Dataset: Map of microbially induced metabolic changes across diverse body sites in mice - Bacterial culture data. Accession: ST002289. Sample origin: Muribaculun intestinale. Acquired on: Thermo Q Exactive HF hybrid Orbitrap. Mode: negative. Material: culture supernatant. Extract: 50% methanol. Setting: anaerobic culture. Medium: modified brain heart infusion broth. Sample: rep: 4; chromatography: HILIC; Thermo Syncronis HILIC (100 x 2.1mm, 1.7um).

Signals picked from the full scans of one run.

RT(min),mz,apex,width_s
7.67,184.072,2.6e4,7
7.67,586.286,2.2e4,6
7.67,259.985,1.8e4,5
7.67,584.235,1.3e4,5
7.68,113.007,6.3e4,5
7.68,112.977,1.2e4,4
7.68,621.215,1.2e4,12
7.69,553.228,8.1e4,14
7.69,302.171,3.0e4,8
7.69,401.239,2.0e4,5
7.69,414.234,1.2e4,5
7.69,629.328,1.2e4,5
7.71,226.130,4.8e4,4
7.71,401.128,4.6e4,17
7.71,357.213,3.4e4,5
7.71,323.082,2.8e4,5
7.71,286.092,2.7e4,5
7.71,387.223,1.7e4,9
7.72,274.118,2.1e4,4
7.73,371.228,1.2e4,12
7.75,156.077,7.6e4,5
7.75,215.066,7.5e4,5
7.75,284.160,7.4e4,7
7.75,219.080,6.8e4,4
7.75,289.079,3.3e4,4
7.75,415.197,2.4e4,5
7.75,359.132,1.9e4,4
7.75,618.258,1.7e4,8
7.75,447.223,1.6e4,7
7.76,470.187,4.0e4,5
7.76,657.323,3.4e4,15
7.76,461.271,2.7e4,3
7.76,193.072,2.2e4,5
7.76,312.116,2.0e4,4
7.77,299.121,1.1e5,6
7.77,243.061,5.6e4,5
7.77,588.196,4.1e4,4
7.77,309.132,3.2e4,5
7.77,228.098,3.2e4,5
7.77,328.186,2.5e4,5
7.77,358.172,2.3e4,4
7.77,243.145,2.1e4,5
7.77,363.187,2.0e4,4
7.77,237.098,1.8e4,5
7.77,401.067,1.7e4,5
7.77,353.093,1.7e4,6
7.77,505.297,1.6e4,4
7.77,367.108,1.5e4,4
7.77,482.296,1.2e4,4
7.78,277.118,7.6e4,5
7.78,523.214,1.7e4,6
7.78,421.229,1.5e4,5
7.78,332.138,1.4e4,5
7.78,311.129,1.2e4,4
7.80,358.197,8.1e4,5
7.80,363.177,7.2e4,5
7.80,409.182,3.2e4,5
7.80,408.176,1.3e4,5
7.80,341.181,1.3e4,6
7.80,730.375,1.2e4,5
7.81,251.103,9.0e4,5
7.81,258.145,8.2e4,5
7.81,112.963,3.4e4,10
7.81,272.160,3.4e4,5
7.81,511.215,2.4e4,5
7.81,373.207,2.1e4,5
7.81,383.228,1.7e4,16
7.81,319.090,1.4e4,5
7.82,285.105,1.1e5,8
7.82,113.008,3.8e4,14
7.82,278.113,2.5e4,4
7.82,615.312,1.9e4,6
7.82,304.129,1.6e4,5
7.82,309.155,1.2e4,7
7.83,495.187,8.5e4,5
7.83,287.067,6.6e4,4
7.83,357.213,2.8e4,4
7.83,366.163,2.4e4,4
7.83,173.092,2.2e4,5
7.83,215.103,1.7e4,6
7.83,563.174,1.3e4,5
7.85,323.082,2.5e4,4
7.85,314.134,2.0e4,8
7.85,358.124,1.7e4,5
7.85,384.173,1.4e4,5
7.85,143.118,1.4e4,5
7.85,271.069,1.3e4,4
7.85,188.105,1.3e4,4
7.87,455.100,3.9e4,5
7.88,279.097,4.6e4,4
7.88,123.911,1.6e4,26
7.90,331.106,1.1e5,11
7.90,121.913,3.8e4,31
7.90,415.218,1.7e4,11
7.90,390.213,1.3e4,5
7.91,281.111,6.0e4,4
7.91,315.166,1.6e4,3
7.91,531.258,1.6e4,3
7.91,316.132,1.3e4,4
7.91,336.155,1.2e4,7
7.92,249.090,1.2e5,4
7.92,643.311,6.0e4,5
7.92,486.255,1.6e4,3
7.92,317.077,1.5e4,3
7.93,249.807,3.0e4,8
7.93,316.114,2.6e4,4
7.93,356.181,2.2e4,5
7.93,292.129,1.7e4,5
7.95,512.270,8.2e4,5
7.95,324.080,3.6e4,5
7.95,408.176,2.0e4,3
7.95,123.911,1.8e4,5
7.95,421.207,1.5e4,3
7.95,273.087,1.4e4,5
7.96,134.864,1.1e5,13
7.96,331.107,1.1e5,10
7.96,293.113,1.1e5,3
7.96,468.281,3.8e4,7
7.96,346.143,2.5e4,4
7.96,338.132,2.2e4,4
7.96,98.906,2.2e4,14
7.96,228.798,1.8e4,9
7.96,644.339,1.8e4,5
7.96,136.861,1.4e4,13
7.96,715.276,1.4e4,3
7.96,326.132,1.4e4,4
7.96,370.158,1.2e4,6
7.96,469.203,1.2e4,7
7.97,134.865,7.6e4,12
7.97,687.417,5.6e4,8
7.97,136.862,4.7e4,13
7.97,400.218,4.2e4,4
7.97,357.213,3.1e4,3
7.97,226.799,2.4e4,17
7.97,319.090,1.7e4,5
7.97,576.232,1.5e4,3
7.99,242.077,8.5e4,4
7.99,626.313,5.2e4,3
7.99,206.102,4.8e4,5
7.99,314.171,4.7e4,4
7.99,378.177,4.5e4,4
7.99,544.242,4.1e4,4
7.99,313.100,2.0e4,4
7.99,320.127,1.9e4,3
7.99,212.114,1.9e4,4
7.99,146.082,1.4e4,6
7.99,303.166,1.4e4,5
7.99,431.249,1.2e4,5
8.00,344.181,3.4e4,7
8.00,400.168,1.5e4,3
8.00,313.114,1.4e4,3
8.00,129.103,1.2e4,3
8.01,314.132,2.0e4,3
8.01,324.166,1.6e4,3
8.01,672.234,1.5e4,5
8.01,130.050,1.2e4,10
8.01,322.139,1.2e4,8
8.02,284.160,5.6e4,4
8.02,230.063,3.4e4,4
8.02,254.025,2.4e4,4
8.02,386.119,2.3e4,3
8.02,202.011,1.8e4,4
8.03,343.197,8.0e4,3
8.03,602.281,7.0e4,9
8.03,385.208,6.9e4,6
8.03,230.113,6.6e4,3
8.03,559.233,6.1e4,4
8.03,306.093,5.3e4,33
8.03,357.213,4.1e4,3
8.03,358.158,4.1e4,4
8.03,229.079,3.8e4,4
8.03,290.087,2.6e4,9
8.03,290.113,2.6e4,3
8.03,158.043,1.9e4,4
8.03,528.152,1.7e4,3
8.03,352.147,1.7e4,3
8.03,233.970,1.6e4,4
8.03,413.239,1.5e4,9
8.03,219.123,1.5e4,5
8.03,408.080,1.4e4,20
8.03,363.176,1.4e4,5
8.03,225.048,1.3e4,4
8.03,357.140,1.2e4,3
8.05,426.123,1.2e5,4
8.05,223.083,1.2e5,3
8.05,205.064,1.1e5,3
8.05,341.107,1.1e5,4
8.05,281.113,1.1e5,3
8.05,302.171,1.0e5,3
8.05,430.155,9.5e4,3
8.05,377.084,7.9e4,3
8.05,327.116,7.5e4,6
8.05,397.219,7.3e4,3
8.05,431.139,6.3e4,4
8.05,630.297,5.5e4,3
8.05,425.239,5.3e4,7
8.05,193.072,4.1e4,3
8.05,271.090,4.1e4,3
8.05,156.027,3.9e4,4
8.05,315.166,3.7e4,4
8.05,523.087,3.2e4,4
8.05,400.090,2.9e4,4
8.05,471.074,2.8e4,4
8.05,113.008,2.2e4,7
8.05,489.180,1.8e4,3
8.05,522.291,1.7e4,4
8.05,601.244,1.7e4,2
8.05,342.140,1.6e4,4
8.05,484.276,1.6e4,10
8.05,476.150,1.6e4,4
8.05,331.140,1.4e4,3
8.05,393.186,1.4e4,6
8.05,404.103,1.3e4,3
8.05,364.149,1.2e4,7
8.05,469.019,1.2e4,4
8.06,718.373,3.8e4,4
8.06,61.988,1.8e4,21
8.06,292.139,1.8e4,44
8.06,401.202,1.3e4,9
8.07,292.129,6.7e4,2
8.07,472.239,5.5e4,4
8.07,278.113,4.4e4,3
8.07,548.245,3.8e4,3
8.07,265.093,2.4e4,3
8.08,262.085,5.0e4,3
8.08,227.103,4.0e4,4
8.08,293.161,1.6e4,4
8.08,427.218,1.6e4,4
8.08,303.062,1.6e4,3
8.08,350.134,1.5e4,3
8.08,508.238,1.4e4,5
8.08,672.334,1.2e4,15
8.10,250.093,8.3e4,5
8.10,157.872,3.6e4,4
8.10,439.218,3.0e4,5
8.10,360.176,2.8e4,3
8.10,253.079,1.6e4,3
8.10,208.082,1.3e4,5
8.11,267.095,6.6e4,4
8.11,241.080,5.2e4,4
8.11,454.265,2.9e4,5
8.11,386.153,2.8e4,3
8.11,417.234,2.0e4,4
8.11,327.166,1.3e4,3
8.11,459.244,1.2e4,5
8.12,264.109,1.1e5,3
8.12,447.190,7.4e4,3
8.12,332.099,5.7e4,12
8.12,349.160,2.6e4,10
8.12,473.223,2.4e4,4
8.12,289.158,2.2e4,4
8.12,344.108,1.4e4,4
8.12,356.142,1.4e4,5
8.13,237.087,7.4e4,5
8.13,174.076,6.4e4,2
8.13,198.049,6.2e4,2
8.13,331.169,2.1e4,3
8.13,574.253,2.0e4,3
8.13,364.161,1.9e4,5
8.13,525.229,1.4e4,3
8.13,142.981,1.3e4,17
8.15,326.132,7.8e4,5
8.15,293.113,7.1e4,3
8.15,277.085,6.0e4,3
8.15,435.198,5.1e4,3
8.15,360.187,3.9e4,3
8.15,406.192,3.1e4,3
8.15,242.125,2.4e4,3
8.15,275.069,2.1e4,4
8.15,526.213,1.6e4,3
8.15,704.357,1.5e4,3
8.15,286.077,1.5e4,20
8.16,312.116,7.9e4,5
8.16,187.108,7.7e4,4
8.16,309.108,5.0e4,2
8.16,279.097,3.5e4,4
8.16,386.203,2.4e4,3
8.16,642.287,1.9e4,4
8.16,306.111,1.6e4,7
8.16,415.182,1.4e4,5
8.17,640.329,6.3e4,3
8.17,383.203,1.6e4,2
8.18,329.182,8.1e4,3
8.18,388.171,7.3e4,3
8.18,216.048,4.8e4,4
8.18,360.176,4.3e4,3
8.18,144.027,3.6e4,2
8.18,274.090,2.4e4,3
8.18,421.181,2.4e4,5
8.18,84.009,2.0e4,22
8.18,240.009,1.7e4,3
8.18,187.996,1.6e4,3
8.18,160.061,1.3e4,4
8.20,113.035,1.2e5,4
8.20,114.019,6.4e4,4
8.20,258.069,5.8e4,3
8.20,187.072,4.3e4,3
8.20,146.923,3.8e4,32
8.20,277.121,2.5e4,5
8.20,211.108,2.0e4,16
8.20,470.260,1.7e4,3
8.20,248.904,1.3e4,18
8.21,355.197,8.2e4,3
8.21,560.237,6.8e4,4
8.21,227.064,4.6e4,3
8.21,575.336,4.5e4,3
8.21,230.114,4.4e4,3
8.21,375.187,3.3e4,5
8.21,213.048,3.1e4,2
8.21,348.122,2.7e4,5
8.21,359.192,2.0e4,4
8.21,343.124,1.7e4,3
8.21,273.108,1.7e4,3
8.21,584.311,1.5e4,3
8.21,445.228,1.3e4,14
8.21,544.260,1.3e4,3
8.22,256.129,8.1e4,3
8.22,374.155,7.8e4,4
8.22,271.090,7.1e4,3
8.22,180.899,4.9e4,13
8.22,704.306,3.0e4,5
8.22,379.171,2.9e4,5
8.22,182.056,2.3e4,2
8.22,435.187,2.1e4,6
8.22,389.203,1.5e4,4
8.22,337.150,1.4e4,4
8.22,494.221,1.3e4,4
8.23,412.218,5.0e4,7
8.23,594.251,3.5e4,3
8.23,258.915,3.1e4,10
8.23,336.857,1.9e4,5
8.23,181.071,1.8e4,11
8.23,299.918,1.7e4,10
8.23,189.931,1.6e4,35
8.23,182.896,1.4e4,12
8.23,457.228,1.2e4,7
8.23,191.931,1.2e4,15
8.25,308.124,8.8e4,3
8.25,498.255,1.8e4,3
8.25,642.321,1.4e4,5
8.25,251.077,1.4e4,4
8.25,456.208,1.3e4,3
8.26,302.134,9.3e4,5
8.26,388.171,3.7e4,3
8.26,257.074,2.3e4,4
8.26,438.234,2.2e4,3
8.26,502.773,1.6e4,3
8.26,740.321,1.6e4,4
8.26,248.959,1.5e4,8
8.26,224.077,1.4e4,5
8.26,372.187,1.2e4,7
8.27,346.160,8.9e4,8
8.27,323.027,7.8e4,4
8.27,331.161,4.6e4,10
8.27,171.077,3.8e4,4
8.27,477.281,2.9e4,4
8.27,136.862,2.6e4,6
8.27,601.264,1.8e4,3
8.27,420.197,1.7e4,5
8.27,456.244,1.2e4,5
8.29,332.145,5.8e4,7
8.29,146.923,3.9e4,5
8.29,134.865,3.6e4,7
8.29,167.996,1.4e4,4
8.30,495.255,4.3e4,4
8.30,569.292,4.3e4,4
8.30,263.069,3.7e4,4
8.30,511.265,2.9e4,3
8.30,573.265,1.9e4,6
8.31,559.271,9.1e4,3
8.31,380.229,3.8e4,7
8.31,315.166,3.4e4,4
8.31,406.181,2.5e4,4
8.31,470.224,1.6e4,4
8.31,318.129,1.3e4,3
8.32,168.027,1.2e5,3
8.32,187.941,1.0e5,6
8.32,290.134,7.8e4,3
8.32,301.150,6.6e4,3
8.32,514.250,5.2e4,3
8.32,145.014,5.0e4,3
8.32,245.970,4.7e4,2
8.32,236.014,4.4e4,3
8.32,560.255,4.3e4,3
8.32,232.931,4.1e4,5
8.32,245.042,4.0e4,3
8.32,147.042,3.2e4,2
8.32,165.019,3.2e4,3
8.32,484.239,3.2e4,7
8.32,344.039,2.5e4,3
8.32,309.108,2.4e4,3
8.32,390.869,2.3e4,11
8.32,296.064,2.0e4,16
8.32,317.019,1.8e4,6
8.32,405.197,1.7e4,3
8.32,417.197,1.6e4,4
8.32,229.936,1.6e4,7
8.32,147.029,1.6e4,3
8.32,340.197,1.5e4,5
8.32,361.171,1.5e4,4
